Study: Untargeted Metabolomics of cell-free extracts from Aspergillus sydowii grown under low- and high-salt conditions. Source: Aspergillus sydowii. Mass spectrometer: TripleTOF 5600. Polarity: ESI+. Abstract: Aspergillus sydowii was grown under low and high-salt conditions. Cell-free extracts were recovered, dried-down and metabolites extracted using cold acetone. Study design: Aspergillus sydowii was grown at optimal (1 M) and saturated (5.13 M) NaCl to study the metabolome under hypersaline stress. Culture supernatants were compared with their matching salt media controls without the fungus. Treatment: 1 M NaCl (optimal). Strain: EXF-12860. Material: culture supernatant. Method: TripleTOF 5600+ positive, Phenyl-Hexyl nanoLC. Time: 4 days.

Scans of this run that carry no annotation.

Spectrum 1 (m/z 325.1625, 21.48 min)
strong, over 15%: 217.1399 219.1571 237.1666 269.1292 279.1016 307.2228 307.2721
weak, up to 15%: 198.1332 219.1782 220.1720 237.1165 247.1976 265.2017 265.2136 307.1990 307.2429

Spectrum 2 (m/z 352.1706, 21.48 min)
strong, over 15%: 138.0494 352.1720
weak, up to 15%: 123.1185 124.1118 136.0543 137.0570 220.1313 256.1575

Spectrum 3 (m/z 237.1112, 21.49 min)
strong, over 15%: 217.1416 219.1573

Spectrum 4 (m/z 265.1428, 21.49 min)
strong, over 15%: 217.1415 219.1573 245.1728 247.1893
weak, up to 15%: 149.0234

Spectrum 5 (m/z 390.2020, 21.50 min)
strong, over 15%: 60.0581 282.0571 357.0765
weak, up to 15%: 95.0924 121.0636 121.1195 141.0946 149.0556 207.0305 224.0650 357.0482

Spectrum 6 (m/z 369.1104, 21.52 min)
strong, over 15%: 147.0695 281.0406 333.1930 333.2097 351.1144
weak, up to 15%: 105.0742 351.1348

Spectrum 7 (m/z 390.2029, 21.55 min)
strong, over 15%: 60.0581 150.0378 223.0619 224.0599 268.9929 357.0528 357.0643
weak, up to 15%: 208.0304 208.0405 344.2768 355.2702

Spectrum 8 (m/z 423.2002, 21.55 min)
strong, over 15%: 423.2037
weak, up to 15%: 146.9808 147.9840 167.0247 205.0427 223.0580 279.0157 279.1524 321.1507 322.1381 323.1487 341.0761 343.1011 351.1577 351.1846 359.1019 377.2706 406.1555 421.2313

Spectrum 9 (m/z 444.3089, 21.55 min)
strong, over 15%: 199.0722 299.1599 315.1825 399.2487
weak, up to 15%: 124.9967 143.0126 225.0913 233.9745 427.3037

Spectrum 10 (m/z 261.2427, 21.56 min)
strong, over 15%: 218.1420 220.1594
weak, up to 15%: 91.0564 107.0716 217.1424 219.1565

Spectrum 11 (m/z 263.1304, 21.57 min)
strong, over 15%: 121.0276 123.0453 139.0397 162.9500 217.1392 217.1587 219.1335 220.1445 222.0204 245.1060 245.2076
weak, up to 15%: 55.0578 57.0714 101.0965 162.9415 202.8820 207.0997 217.1035 222.1747 226.8754 227.1762 245.1303

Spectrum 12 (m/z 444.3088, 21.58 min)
strong, over 15%: 199.0732 299.1632 399.2530
weak, up to 15%: 101.0967 143.0101 165.0984 209.1330 225.0970 315.1870 427.3145

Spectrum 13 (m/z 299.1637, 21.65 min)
strong, over 15%: 283.0489 299.1653
weak, up to 15%: 186.9999 267.0128 281.0394 281.0537 281.2418

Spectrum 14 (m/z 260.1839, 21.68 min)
strong, over 15%: 217.1414 219.1567 260.1801
weak, up to 15%: 91.0535 149.0776 237.1667

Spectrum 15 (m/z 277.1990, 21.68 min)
strong, over 15%: 117.0739 217.1403 219.1568 277.1981
weak, up to 15%: 75.0286 91.0548 93.0356 149.0747 159.1190 161.0939 189.1036 221.1139 235.1744 237.1738

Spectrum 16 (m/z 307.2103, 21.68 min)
strong, over 15%: 217.1416 219.1560 245.1722 247.1866 265.1992 307.2099
weak, up to 15%: 91.0546 135.0627 149.0802

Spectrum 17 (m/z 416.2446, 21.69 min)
strong, over 15%: 119.0850 135.0802 265.1405 265.1550 399.2124
weak, up to 15%: 57.0367 75.0466 131.0625 131.0753 151.0744 202.1064 263.1297 312.1245 371.2304 399.2463

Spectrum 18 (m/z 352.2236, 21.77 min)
strong, over 15%: 60.0581 60.0799 138.0462 292.0916 307.2169 311.1938
weak, up to 15%: 124.1098 202.1079 289.2116

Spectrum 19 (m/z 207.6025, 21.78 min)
strong, over 15%: 158.0640 167.0716 187.0854 189.1663
weak, up to 15%: 57.0764 119.0846 135.1210 196.0880

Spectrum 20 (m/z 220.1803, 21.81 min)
strong, over 15%: 205.1595 218.1429
weak, up to 15%: 136.0648 150.0768 160.1283 190.1177 214.1126

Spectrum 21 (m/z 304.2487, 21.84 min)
strong, over 15%: 111.1186 113.0608 150.0592 154.0851 172.8676 199.1611 218.1499 218.8674 226.8686 235.1108 247.1914 258.0625 259.0721 263.0533 267.8968 267.9302 286.0110
weak, up to 15%: 57.0727 69.0717 187.0193 244.1070 259.1606

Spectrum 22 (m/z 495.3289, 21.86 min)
strong, over 15%: 217.1414 219.1557 441.8017
weak, up to 15%: 91.0542 117.0716 161.1009 213.1032 217.1620 237.1718 279.1451 441.8385 451.3449 453.3028

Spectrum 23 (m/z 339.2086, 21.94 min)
strong, over 15%: 227.0796 283.1460 339.2068

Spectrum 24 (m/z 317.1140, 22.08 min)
strong, over 15%: 189.1326 229.2138 271.2023 271.2594
weak, up to 15%: 61.0317 143.0917 189.1238 202.0998 217.1354 223.0693 229.1590 229.2311 243.1416 257.1586 257.2356 258.2474 264.1082 271.1012 276.1597 282.2525 283.0613 299.1810

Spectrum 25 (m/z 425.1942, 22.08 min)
strong, over 15%: 425.1957
weak, up to 15%: 240.1545 337.1686

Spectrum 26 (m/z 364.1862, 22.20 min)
strong, over 15%: 136.0527 364.1894
weak, up to 15%: 60.0589 123.1153 124.1095 129.0546 162.0682 196.1236 197.1894 218.1310 262.0445 270.1728 280.0610 291.0648 319.2114 346.2141

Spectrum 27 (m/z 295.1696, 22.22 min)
strong, over 15%: 105.0699 131.0870 143.0844 171.1169 249.1626 277.1552 295.1665
weak, up to 15%: 91.0550 117.0698 129.0684 157.1025 199.1121 203.1140 207.0332 207.1157 217.1181 217.1324 259.1475 259.1571 277.1722 277.2159

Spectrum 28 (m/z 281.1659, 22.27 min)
strong, over 15%: 149.0226 150.0267 151.0277 207.0932
weak, up to 15%: 193.1149 205.0872 206.0912

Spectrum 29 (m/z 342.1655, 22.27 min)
strong, over 15%: 301.1415
weak, up to 15%: 270.1029 298.6367

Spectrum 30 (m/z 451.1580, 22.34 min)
strong, over 15%: 261.0409 363.1110 369.1058 410.1302 428.1411
weak, up to 15%: 133.0859 232.0687 246.0946 288.1385 330.1750 351.1172 352.1316 370.1213 393.1974 410.1649 417.0479

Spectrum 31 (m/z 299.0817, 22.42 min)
strong, over 15%: 283.0513
weak, up to 15%: 130.9401 187.0004 211.1540 253.1957 257.2450 263.2393 267.0234 281.0542 281.1996 281.2458

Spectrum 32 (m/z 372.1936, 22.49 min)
strong, over 15%: 266.9998 268.0001 356.0716
weak, up to 15%: 73.0477 282.0518

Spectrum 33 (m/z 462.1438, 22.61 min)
strong, over 15%: 113.0590 341.0201 429.0911 445.1367
weak, up to 15%: 147.0616 189.1069 324.9857 380.1706 429.0647 429.1275

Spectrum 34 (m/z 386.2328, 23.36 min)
strong, over 15%: 119.0848 135.0807 282.0504 369.2051
weak, up to 15%: 101.0602 147.0637 177.0876 202.1024 208.0330 221.0902 222.0932 249.1083 249.1190 281.0564 295.1736 296.0791 337.1978 340.2137 340.2351 368.1582 369.1768 369.2560

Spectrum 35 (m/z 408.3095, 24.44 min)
strong, over 15%: 206.1535 221.1748 250.1757 266.1709 362.3083
weak, up to 15%: 81.0193 94.0248 136.0724 150.0863 178.1253 192.1509 220.1672 248.1590 248.1730 279.2251 321.1607 367.2626 406.2990

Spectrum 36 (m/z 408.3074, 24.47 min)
strong, over 15%: 221.1725 250.1780 266.1708 362.3090
weak, up to 15%: 81.0182 94.0263 136.0715 150.0889 164.1038 178.1240 192.1310 195.1221 206.1517 206.1596 222.1884 236.1701 248.1634 406.2809 406.2948

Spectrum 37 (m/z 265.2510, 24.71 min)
strong, over 15%: 173.0118 217.1405 219.0494 219.1564 245.1730 247.1035 247.2444 265.2498
weak, up to 15%: 105.0355 140.9986 149.0230 165.1698 173.1013 175.1210 177.0758 177.0891 191.0637 201.0720 207.1795 219.1053 223.9779 229.1075

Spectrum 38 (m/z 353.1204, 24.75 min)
strong, over 15%: 116.0524 172.1141 204.0866
weak, up to 15%: 148.0228

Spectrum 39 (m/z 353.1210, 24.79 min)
strong, over 15%: 116.0526 172.1153 204.0870
weak, up to 15%: 148.0256

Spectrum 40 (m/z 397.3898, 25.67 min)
strong, over 15%: 60.0582 303.3079 315.1544 315.1758 321.3199 338.3507 339.3504
weak, up to 15%: 114.0866 133.0826 196.1064 259.1065 271.1554 323.2237 338.2026 338.3239 338.3319 379.1665

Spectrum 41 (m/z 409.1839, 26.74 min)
strong, over 15%: 116.0522 172.1147 204.0881
weak, up to 15%: 57.0722

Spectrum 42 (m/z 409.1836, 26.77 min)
strong, over 15%: 116.0524 172.1144 204.0871

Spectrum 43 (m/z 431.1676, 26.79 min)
strong, over 15%: 172.1152 227.0759
weak, up to 15%: 116.0527 245.0367 326.9631 341.0169 413.0831 413.1010

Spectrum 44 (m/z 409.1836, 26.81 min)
strong, over 15%: 116.0535 172.1158 204.0877
